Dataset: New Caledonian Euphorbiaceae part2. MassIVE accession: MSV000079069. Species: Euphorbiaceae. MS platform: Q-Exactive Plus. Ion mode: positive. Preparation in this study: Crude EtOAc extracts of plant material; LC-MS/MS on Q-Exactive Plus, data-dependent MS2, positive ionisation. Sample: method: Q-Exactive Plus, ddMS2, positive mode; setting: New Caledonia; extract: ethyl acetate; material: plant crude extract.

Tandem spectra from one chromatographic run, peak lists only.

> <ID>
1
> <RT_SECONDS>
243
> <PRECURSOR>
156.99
(125.0025 9999) / (106.9921 8695) / (115.9641 7216) / (97.0078 3091) /
(74.9380 2352) / (78.9974 1627) / (133.9745 1377) / (92.9483 752) /
(126.9554 485)
//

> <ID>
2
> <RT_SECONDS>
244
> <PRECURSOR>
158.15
(125.0024 9999) / (106.9921 9184) / (97.0078 3025) / (128.9506 2722) /
(55.9350 2119) / (78.9974 1689) / (158.1536 1454) / (135.9451 1271) /
(117.9595 1136) / (146.9610 771) / (102.0915 583) / (90.9480 522) /
(153.9556 475) / (107.9505 444)
//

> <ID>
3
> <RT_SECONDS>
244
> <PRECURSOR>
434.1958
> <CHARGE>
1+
(322.1430 9999) / (434.1947 3100) / (416.1852 2364) / (323.1468 1283) /
(292.0969 608) / (256.0957 500) / (388.1898 499) / (268.0963 451) /
(417.1891 429)
//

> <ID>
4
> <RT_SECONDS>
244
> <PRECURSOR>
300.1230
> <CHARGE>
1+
(270.0754 9999) / (300.1221 6664) / (256.0962 1354) / (285.0985 703) /
(271.0790 698)
//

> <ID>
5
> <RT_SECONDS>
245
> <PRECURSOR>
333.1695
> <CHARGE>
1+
(187.0386 9999) / (302.0916 4797) / (259.0960 4250) / (241.0857 2837) /
(255.1377 2369) / (243.1011 1774) / (261.0747 1092) / (303.0933 988) /
(301.0886 886) / (273.1482 478) / (333.1665 453) / (223.0752 429)
//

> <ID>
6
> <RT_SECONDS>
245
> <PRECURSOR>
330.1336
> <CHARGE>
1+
(300.0859 9999) / (315.1093 1208) / (330.1328 1005) / (301.0893 959)
//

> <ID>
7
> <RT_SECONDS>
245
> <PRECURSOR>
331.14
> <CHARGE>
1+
(300.0864 9999) / (301.0896 3742) / (315.1097 1118) / (316.1129 469) /
(331.1364 403)
//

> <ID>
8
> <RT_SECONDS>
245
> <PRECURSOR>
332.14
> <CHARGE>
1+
(301.0898 9999) / (302.0921 2331) / (300.0866 1177) / (316.1132 1131)
//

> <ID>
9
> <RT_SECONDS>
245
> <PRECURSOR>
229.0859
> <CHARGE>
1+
(229.0862 9999) / (201.0910 1335) / (183.0804 667) / (155.0854 579) /
(186.0677 395) / (173.0960 262) / (145.1009 248) / (211.0753 247) /
(145.0646 130) / (187.0742 130) / (170.0602 125) / (158.0727 120) /
(171.0678 115) / (165.0698 111) / (159.0805 96) / (117.0702 91) /
(153.0700 82) / (202.0950 75) / (200.0850 56)
//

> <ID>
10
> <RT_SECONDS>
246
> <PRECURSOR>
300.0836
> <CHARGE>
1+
(300.0872 9999) / (228.0659 4001) / (285.0638 2016) / (257.0685 1476) /
(239.0581 926) / (229.0729 862) / (242.0453 793) / (256.0610 732) /
(240.0656 610) / (244.0608 512) / (270.0402 388) / (254.0452 302) /
(272.0918 268) / (286.0676 205) / (270.0764 189) / (267.0530 176) /
(241.0723 172)
//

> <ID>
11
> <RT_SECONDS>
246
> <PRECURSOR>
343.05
(343.0454 9999) / (328.0219 9628) / (313.0342 5610) / (285.0398 1514) /
(240.2326 1039) / (329.0254 801) / (312.9983 726) / (327.0144 724) /
(299.0190 583) / (314.0377 571) / (312.0272 517)
//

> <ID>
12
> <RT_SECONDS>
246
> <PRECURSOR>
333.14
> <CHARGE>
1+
(302.0928 9999) / (303.0953 2109) / (301.0906 1551) / (317.1164 1096)
//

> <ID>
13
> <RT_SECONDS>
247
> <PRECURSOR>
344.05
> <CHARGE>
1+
(328.0218 9999) / (313.0339 6054) / (344.0487 3755) / (329.0252 3462) /
(314.0377 2075) / (285.0397 1935) / (240.2325 1116) / (312.9988 947) /
(312.0266 649) / (327.0141 588) / (286.0427 555) / (299.0181 402)
//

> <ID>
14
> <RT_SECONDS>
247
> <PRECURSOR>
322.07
(322.0691 9999) / (264.0269 2149) / (307.0455 2021) / (262.0478 1198) /
(279.0504 1051) / (250.0477 686) / (248.0314 547) / (278.0435 536) /
(292.0237 216) / (269.0659 145) / (251.0549 142) / (294.0746 141) /
(306.0376 121)
//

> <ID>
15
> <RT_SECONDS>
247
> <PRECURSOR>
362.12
(330.0978 9999) / (256.0608 5942) / (302.1028 4599) / (288.0869 3867) /
(271.0842 2639) / (242.0816 2424) / (332.0771 1715) / (228.0658 1708) /
(244.0611 1505) / (315.0749 1187) / (286.1076 1128) / (105.0552 1044) /
(300.0512 1029) / (287.0797 1024) / (272.0554 960) / (288.0511 830) /
(331.1028 799) / (362.1238 685) / (257.0660 591) / (316.0820 581) /
(243.0872 486) / (227.0943 435)
//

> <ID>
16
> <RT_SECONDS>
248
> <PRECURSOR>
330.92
(300.0872 9999) / (301.0906 1802) / (315.1105 1086)
//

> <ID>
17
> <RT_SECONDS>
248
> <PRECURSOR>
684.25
(323.0725 9999) / (322.0692 8153) / (324.0747 6840) / (353.1195 3828) /
(354.1221 2903) / (352.1164 2519) / (338.0961 2141) / (337.0926 1645) /
(339.0984 1512) / (325.0777 1016) / (355.1241 582)
//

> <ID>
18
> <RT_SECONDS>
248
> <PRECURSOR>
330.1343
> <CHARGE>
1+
(300.0874 9999) / (315.1112 1242) / (330.1346 1019) / (301.0906 591)
//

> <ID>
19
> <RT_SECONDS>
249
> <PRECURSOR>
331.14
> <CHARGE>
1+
(300.0874 9999) / (301.0907 3513) / (315.1107 1020) / (316.1143 425)
//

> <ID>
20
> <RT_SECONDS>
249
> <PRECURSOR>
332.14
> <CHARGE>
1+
(301.0906 9999) / (302.0929 2302) / (300.0874 1185) / (316.1141 1152)
//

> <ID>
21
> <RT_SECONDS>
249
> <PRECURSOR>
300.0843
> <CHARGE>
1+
(300.0872 9999) / (228.0659 4152) / (285.0638 1948) / (257.0684 1345) /
(239.0576 942) / (229.0728 881) / (242.0453 818) / (256.0609 666) /
(244.0611 554) / (240.0660 547) / (270.0402 398) / (254.0447 320) /
(272.0921 266) / (267.0528 244) / (286.0681 222) / (270.0769 186)
//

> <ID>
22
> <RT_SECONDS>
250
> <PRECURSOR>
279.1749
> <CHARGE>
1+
(211.1122 9999) / (223.1122 9921) / (261.1643 7719) / (237.1279 5136) /
(221.1326 4834) / (195.1174 4563) / (235.1485 4370) / (279.1749 3852) /
(219.1170 3017) / (246.1408 2856) / (221.0974 2671) / (218.1095 2176) /
(237.1637 1682) / (231.1172 1516) / (236.1202 1474) / (149.0238 1369) /
(251.1432 1310) / (193.1017 1134) / (220.1239 1117) / (235.1131 1052) /
(209.1330 900) / (207.1175 841)
//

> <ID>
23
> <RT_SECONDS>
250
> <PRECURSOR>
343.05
(240.2327 9999) / (343.0454 6083) / (328.0218 5912) / (313.0343 3642) /
(285.0402 917) / (329.0250 485) / (241.2363 468) / (327.0154 441)
//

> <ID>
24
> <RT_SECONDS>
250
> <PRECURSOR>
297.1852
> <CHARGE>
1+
(211.1118 9999) / (261.1635 1460) / (223.1123 1095) / (212.1152 962) /
(235.1489 865) / (195.1171 733) / (237.1271 696) / (221.1327 683) /
(219.1164 641) / (246.1406 547) / (279.1735 490) / (237.1638 426) /
(209.0962 402)
//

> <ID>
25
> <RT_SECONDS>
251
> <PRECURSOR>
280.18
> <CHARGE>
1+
(211.1118 9999) / (223.1117 8266) / (261.1637 6264) / (221.1322 4663) /
(237.1269 4604) / (195.1169 4123) / (235.1481 3896) / (212.1151 3366) /
(262.1671 3208) / (219.1162 3171) / (224.1152 3105) / (246.1401 2456) /
(221.0971 2335) / (236.1523 1992) / (220.1219 1787) / (238.1308 1776) /
(222.1356 1739) / (218.1090 1730) / (280.1776 1537) / (236.1188 1523) /
(237.1633 1505) / (231.1168 1448)
//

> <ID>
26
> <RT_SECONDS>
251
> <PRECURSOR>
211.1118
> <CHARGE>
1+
(211.1117 9999) / (196.0883 2219) / (181.0647 798) / (183.1167 358) /
(193.1017 351) / (168.0932 308) / (195.0802 229) / (197.0914 186) /
(155.0854 122) / (167.0858 99) / (188.9267 99)
//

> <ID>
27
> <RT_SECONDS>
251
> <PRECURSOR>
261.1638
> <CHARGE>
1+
(261.1636 9999) / (246.1402 4272) / (219.1168 2749) / (218.1090 2654) /
(231.1167 2457) / (232.1240 1175) / (205.0496 604) / (247.1432 466) /
(233.1329 367) / (220.1206 324) / (201.0914 252) / (217.1011 244) /
(207.1165 208) / (81.0703 200) / (245.1314 183) / (204.0934 175)
//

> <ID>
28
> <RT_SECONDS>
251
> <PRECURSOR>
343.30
(240.2321 9999) / (328.0211 1825) / (179.9936 1145) / (313.0340 854) /
(177.0482 729) / (241.2357 679) / (313.0706 529)
//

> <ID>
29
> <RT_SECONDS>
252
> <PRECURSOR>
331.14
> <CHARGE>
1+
(300.0864 9999) / (301.0896 3523) / (315.1097 1038) / (316.1130 432) /
(331.1364 416)
//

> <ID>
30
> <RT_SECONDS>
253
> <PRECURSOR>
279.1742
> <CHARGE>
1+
(211.1116 9999) / (223.1115 9608) / (261.1635 8300) / (149.0233 6717) /
(219.0566 5026) / (237.1271 4864) / (221.1322 4661) / (235.1481 4601) /
(195.1166 4266) / (279.1743 3872) / (219.1161 3116) / (246.1398 2962) /
(221.0974 2141) / (218.1085 1968) / (237.1625 1909) / (236.1193 1683) /
(231.1165 1463) / (95.0856 1286) / (201.0464 1286) / (235.1115 1284) /
(251.1431 1257) / (220.1230 1241)
//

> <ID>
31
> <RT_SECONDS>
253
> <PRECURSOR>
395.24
(98.0968 9999) / (311.1170 4082) / (182.1540 1368) / (395.2406 757)
//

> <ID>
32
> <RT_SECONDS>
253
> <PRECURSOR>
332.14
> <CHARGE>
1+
(301.0896 9999) / (302.0918 2264) / (300.0862 1191) / (316.1129 937)
//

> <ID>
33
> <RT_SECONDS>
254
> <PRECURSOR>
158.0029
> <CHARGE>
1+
(106.9922 9999) / (125.0026 9638) / (97.0079 2920) / (78.9975 1972) /
(128.9508 1909) / (115.9642 1808) / (55.9351 1528) / (135.9453 952) /
(117.9596 941) / (74.9380 702) / (146.9613 534) / (102.0916 510)
//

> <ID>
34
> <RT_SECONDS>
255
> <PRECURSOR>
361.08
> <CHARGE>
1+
(345.0558 9999) / (329.0611 5663) / (346.0579 3076) / (361.0818 2485) /
(330.0318 1972) / (314.0375 1639) / (330.0644 1471) / (344.0499 1321) /
(300.0583 780) / (331.0348 717) / (286.0424 600) / (301.0645 573) /
(328.0558 571) / (302.0369 525) / (316.0531 481) / (315.0401 454) /
(327.0454 446)
//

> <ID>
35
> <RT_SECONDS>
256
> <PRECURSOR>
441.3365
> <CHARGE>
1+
(187.1481 9999) / (177.1638 8686) / (121.1015 7421) / (95.0859 7123) /
(175.1481 5961) / (107.0859 5932) / (119.0857 5473) / (201.1639 5087) /
(173.1326 5053) / (185.1326 4841) / (159.1168 4580) / (145.1012 4560) /
(147.1170 4152) / (135.1169 4111) / (189.1637 3864) / (109.1016 3774) /
(161.1324 3735) / (149.1325 3452) / (163.1480 3452) / (81.0705 3437) /
(133.1013 3296) / (105.0703 3235)
//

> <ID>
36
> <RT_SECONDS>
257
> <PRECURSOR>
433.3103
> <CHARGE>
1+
(199.1482 9999) / (175.1482 9657) / (187.1480 8202) / (213.1639 7817) /
(119.0857 7358) / (433.3103 6796) / (185.1326 5580) / (171.1168 5102) /
(201.1640 4829) / (173.1324 4633) / (145.1012 4521) / (161.1325 4355) /
(159.1169 4138) / (107.0859 3991) / (157.1010 3452) / (211.1485 3303) /
(133.1013 3139) / (95.0858 3069) / (121.1013 3056) / (177.1637 2641) /
(197.1323 2444) / (147.1169 2423)
//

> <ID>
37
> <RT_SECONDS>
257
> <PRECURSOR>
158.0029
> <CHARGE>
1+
(106.9923 9999) / (125.0027 9252) / (97.0080 2734) / (78.9976 2008) /
(128.9509 1930) / (115.9644 1649) / (55.9351 1599) / (135.9454 959) /
(117.9598 915) / (74.9381 656) / (146.9613 480) / (102.0918 476)
//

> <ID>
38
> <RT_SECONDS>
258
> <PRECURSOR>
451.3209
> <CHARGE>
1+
(199.1478 9999) / (187.1480 4721) / (201.1636 4699) / (159.1167 4602) /
(173.1322 4187) / (145.1007 4077) / (107.0856 3930) / (119.0858 3811) /
(175.1481 3630) / (121.1012 3601) / (229.1579 3569) / (213.1636 3506) /
(157.1019 3152) / (171.1165 3071) / (95.0860 2893) / (203.1425 2844) /
(147.1166 2761) / (185.1323 2519) / (175.1117 2433) / (133.1012 2362) /
(200.1513 2165) / (161.1322 2137)
//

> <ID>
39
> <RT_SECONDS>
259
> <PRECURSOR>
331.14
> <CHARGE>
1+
(300.0862 9999) / (301.0894 3444) / (315.1098 1212) / (316.1126 442) /
(331.1368 410)
//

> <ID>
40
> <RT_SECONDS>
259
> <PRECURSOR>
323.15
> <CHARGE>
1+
(292.0966 9999) / (323.1469 8194) / (293.0999 3183) / (307.1200 2403) /
(308.1234 832) / (304.1331 832) / (134.0601 644)
//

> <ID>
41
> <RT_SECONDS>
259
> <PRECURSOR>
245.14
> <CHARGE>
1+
(188.0706 9999) / (189.0739 2092) / (245.1365 715) / (158.0600 437)
//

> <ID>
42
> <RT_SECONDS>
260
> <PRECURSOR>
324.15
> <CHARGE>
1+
(293.0999 9999) / (324.1498 6343) / (308.1234 2390) / (294.1027 2224) /
(292.0965 1076) / (305.1363 885) / (309.1266 638) / (134.0601 416) /
(290.1128 410)
//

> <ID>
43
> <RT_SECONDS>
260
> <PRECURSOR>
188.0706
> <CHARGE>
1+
(130.0652 9999) / (188.0706 7904) / (158.0601 3938) / (160.0757 660) /
(131.0688 494) / (146.0600 436)
//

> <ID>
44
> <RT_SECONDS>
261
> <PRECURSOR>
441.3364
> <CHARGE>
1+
(161.1325 9999) / (121.1014 6948) / (135.1169 6533) / (173.1325 6523) /
(147.1169 6113) / (109.1015 5908) / (107.0858 5883) / (119.0857 5727) /
(95.0860 5039) / (81.0704 4877) / (191.1431 4609) / (133.1012 4604) /
(159.1169 4272) / (149.1324 3886) / (187.1482 3708) / (175.1481 3576) /
(179.1430 3366) / (201.1636 3222) / (177.1272 3220) / (105.0702 3147) /
(145.1011 3103) / (423.3257 2849)
//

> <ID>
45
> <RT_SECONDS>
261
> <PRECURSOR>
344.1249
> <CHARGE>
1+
(240.2321 9999) / (241.2356 2187) / (344.1241 1544) / (297.1119 1315) /
(314.0793 1058) / (297.1482 753) / (282.0885 561) / (329.1006 471) /
(298.1151 460) / (183.1742 459) / (165.0544 457) / (328.0924 448)
//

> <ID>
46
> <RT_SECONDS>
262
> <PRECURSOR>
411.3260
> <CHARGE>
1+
(135.1168 9999) / (149.1324 9257) / (119.0856 7294) / (173.1324 6674) /
(191.1429 6137) / (163.1479 3589) / (107.0859 3283) / (159.1168 3156) /
(187.1478 3071) / (249.1845 3015) / (161.1324 2824) / (147.1169 2196) /
(81.0703 1943) / (229.1949 1920) / (111.0807 1820) / (121.1012 1815) /
(95.0859 1782) / (151.1118 1721) / (93.0702 1620) / (213.1638 1533) /
(109.1016 1529) / (133.1016 1322)
//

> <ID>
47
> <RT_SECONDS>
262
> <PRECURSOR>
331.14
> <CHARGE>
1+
(300.0863 9999) / (301.0896 3466) / (315.1097 1049) / (316.1129 438) /
(331.1364 401)
//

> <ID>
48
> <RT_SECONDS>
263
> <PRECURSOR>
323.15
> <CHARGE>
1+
(292.0963 9999) / (323.1468 7743) / (293.0996 3314) / (307.1202 2185) /
(308.1235 883) / (304.1323 747) / (134.0599 532)
//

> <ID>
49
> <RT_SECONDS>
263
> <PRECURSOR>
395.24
(98.0967 9999) / (311.1169 5385) / (182.1539 1510) / (335.2191 773) /
(235.1296 666) / (312.1203 479)
//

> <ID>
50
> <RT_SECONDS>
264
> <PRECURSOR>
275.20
(275.2000 9999) / (133.1011 8739) / (147.1166 8061) / (105.0701 7358) /
(119.0856 7216) / (91.0546 4619) / (145.1011 4128) / (81.0703 3466) /
(131.0856 3359) / (159.1168 3354) / (95.0859 3235) / (107.0857 3066) /
(69.0705 2820) / (93.0702 2768) / (161.1324 2717) / (79.0546 2466) /
(55.0548 2412) / (121.1012 2274) / (67.0547 2203) / (83.0858 2097) /
(157.1010 1915) / (173.1321 1905)
//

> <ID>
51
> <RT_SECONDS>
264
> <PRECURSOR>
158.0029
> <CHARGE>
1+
(125.0025 9999) / (106.9921 9979) / (97.0079 3210) / (78.9975 2032) /
(115.9641 1958) / (128.9507 1886) / (55.9350 1523) / (117.9595 1009) /
(135.9452 904) / (74.9380 737) / (146.9611 514)
//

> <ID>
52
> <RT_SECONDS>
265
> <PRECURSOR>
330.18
(300.0860 9999) / (330.1775 1450) / (315.1096 1222) / (301.0894 993) /
(300.0524 555)
//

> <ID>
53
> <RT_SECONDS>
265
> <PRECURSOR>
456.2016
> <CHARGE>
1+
(165.0908 9999) / (137.0231 5014) / (285.1481 4377) / (173.0960 2276) /
(302.1744 1040) / (121.0647 889) / (166.0940 742) / (190.1225 730)
//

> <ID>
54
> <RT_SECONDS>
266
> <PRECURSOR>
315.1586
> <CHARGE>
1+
(297.1481 9999) / (315.1573 5815) / (259.0968 4567) / (241.0860 3571) /
(300.0577 3503) / (187.0388 2242) / (255.1368 2127) / (217.0855 1653) /
(69.0704 1622) / (284.0547 1605) / (285.0578 1352) / (203.0705 1194) /
(201.0909 1178) / (300.0890 1122) / (213.0906 1102) / (85.0651 1078) /
(298.1501 1020) / (299.0793 857) / (229.0851 595) / (173.0959 591) /
(185.0956 590) / (231.1016 537)
//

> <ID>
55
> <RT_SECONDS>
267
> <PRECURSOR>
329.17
(300.0863 9999) / (329.1743 1882) / (315.1098 1326) / (63.9792 441)
//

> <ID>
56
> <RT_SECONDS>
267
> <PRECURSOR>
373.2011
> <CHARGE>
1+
(217.0858 9999) / (57.0342 9315) / (355.1902 8432) / (285.1480 4980) /
(199.0754 4775) / (295.1332 3750) / (356.1935 3376) / (257.1167 2793) /
(218.0889 2778) / (171.0803 2617) / (185.0959 2585) / (269.1168 2446) /
(203.0699 2232) / (225.1274 1924) / (286.1520 1905) / (215.0699 1708) /
(296.1356 1701) / (109.1014 1687) / (235.0949 1515) / (85.0654 1460) /
(157.1008 1459) / (81.0703 1440)
//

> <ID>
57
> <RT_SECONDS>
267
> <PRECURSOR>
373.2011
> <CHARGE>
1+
(217.0858 9999) / (57.0342 8964) / (355.1900 8246) / (285.1480 4873) /
(295.1324 4609) / (199.0753 4240) / (185.0958 2345) / (225.1269 2038) /
(171.0804 1969) / (269.1161 1880) / (257.1172 1822) / (85.0652 1683) /
(215.0699 1450) / (337.1789 1402) / (203.0704 1401) / (81.0703 1385) /
(201.0908 1355) / (313.1438 1312) / (356.1940 1297) / (251.1428 1271) /
(173.0960 1241) / (373.1978 1240)
//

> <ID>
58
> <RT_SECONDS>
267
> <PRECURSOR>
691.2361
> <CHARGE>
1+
(436.1484 9999) / (421.1249 8236) / (407.1465 4365) / (496.1703 3452) /
(406.1370 3347) / (495.1594 3325) / (481.1447 2912) / (437.1533 2793) /
(467.1684 2746) / (405.1311 2444) / (435.1396 1570) / (371.1479 1483) /
(201.0519 1272) / (477.1499 1268) / (389.1367 1241) / (383.1481 1127) /
(343.1149 561) / (417.1282 541) / (261.1125 510) / (423.1381 506) /
(414.1671 435)
//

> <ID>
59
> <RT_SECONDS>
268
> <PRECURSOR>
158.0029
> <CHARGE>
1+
(125.0025 9999) / (106.9922 9770) / (97.0079 3061) / (115.9642 2140) /
(78.9975 1920) / (128.9508 1731) / (55.9351 1338) / (117.9596 1032) /
(135.9453 851) / (74.9380 734) / (146.9611 467)
//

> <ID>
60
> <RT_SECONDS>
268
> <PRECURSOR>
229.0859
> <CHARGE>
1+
(229.0857 9999) / (175.0388 4284) / (187.0388 3269) / (159.0439 1732) /
(201.0544 967) / (187.0750 890) / (173.0599 446) / (201.0906 417) /
(211.0746 400) / (176.0419 378) / (188.0423 267) / (189.0543 215) /
(67.0547 194) / (183.0802 177)
//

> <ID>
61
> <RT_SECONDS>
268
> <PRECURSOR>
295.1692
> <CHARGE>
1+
(211.1115 9999) / (225.0909 3706) / (239.1424 1348) / (209.0957 1296) /
(295.1687 1102) / (253.1216 860) / (95.0859 813) / (67.0549 740) /
(212.1146 740) / (267.1742 738) / (83.0861 710) / (93.0703 703) /
(81.0702 702) / (277.1587 648) / (234.9878 595) / (55.0549 595) /
(137.0962 529) / (107.0858 523) / (121.1013 478) / (133.1011 431) /
(69.0704 418) / (225.1267 412)
//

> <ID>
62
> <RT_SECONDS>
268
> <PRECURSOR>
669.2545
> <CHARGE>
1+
(381.1328 9999) / (339.1229 3281) / (413.1595 2802) / (151.0390 2566) /
(353.1371 2077) / (382.1385 2014) / (321.1112 2002) / (293.0808 1941) /
(293.1165 1471) / (371.1472 1238) / (363.1223 1221) / (338.1150 1164) /
(325.1062 1041) / (265.0854 835) / (278.0931 835) / (335.1270 482) /
(147.0442 436)
//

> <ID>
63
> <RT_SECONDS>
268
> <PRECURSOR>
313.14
(229.0857 9999) / (253.1219 3474) / (295.1326 1721) / (255.1017 1402) /
(284.0555 1204) / (267.1378 922) / (199.0752 882) / (280.1093 840) /
(225.1266 835) / (230.0888 835) / (277.1222 809) / (235.1121 650) /
(299.0779 646) / (249.1269 628) / (237.0907 625) / (252.1141 614) /
(121.0646 523) / (227.1046 458) / (211.1105 450) / (223.0755 439) /
(81.0702 420) / (213.1271 418)
//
